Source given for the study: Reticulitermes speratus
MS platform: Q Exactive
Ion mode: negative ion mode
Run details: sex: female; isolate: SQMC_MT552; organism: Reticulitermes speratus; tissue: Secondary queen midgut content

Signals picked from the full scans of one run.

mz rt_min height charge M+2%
601.791 3.94 1.7e4 - -
388.841 3.97 2.8e4 - -
421.841 3.97 2.6e4 - -
439.888 3.97 2.2e4 - -
348.890 3.97 2.0e4 - -
342.835 3.97 1.7e4 - -
254.939 3.97 1.6e4 - -
304.939 3.97 1.5e4 - -
494.820 4.00 3.3e4 - -
280.967 4.00 3.1e4 - -
321.904 4.00 2.8e4 - -
377.908 4.00 2.6e4 - -
410.918 4.00 2.1e4 - -
400.834 4.00 2.1e4 - -
277.144 4.00 1.9e4 - -
418.845 4.00 1.9e4 - -
490.824 4.00 1.6e4 - -
245.971 4.00 1.6e4 - -
330.899 4.03 3.0e4 - -
518.831 4.03 3.0e4 - -
431.879 4.03 2.0e4 - -
568.771 4.03 2.0e4 - -
406.863 4.03 1.7e4 - -
485.789 4.03 1.7e4 - -
255.956 4.03 1.5e4 - -
467.834 4.03 1.4e4 - -
426.833 4.07 3.0e4 - -
475.849 4.07 2.5e4 - -
481.792 4.07 2.4e4 - -
321.889 4.07 1.9e4 - -
456.787 4.07 1.8e4 - -
552.795 4.07 1.4e4 - -
226.961 4.10 2.1e4 - -
525.806 4.10 1.7e4 - -
267.911 4.10 1.6e4 - -
452.789 4.14 2.7e4 - -
369.860 4.14 2.4e4 - -
412.881 4.14 2.0e4 - -
358.920 4.14 2.0e4 - -
238.997 4.14 1.7e4 - -
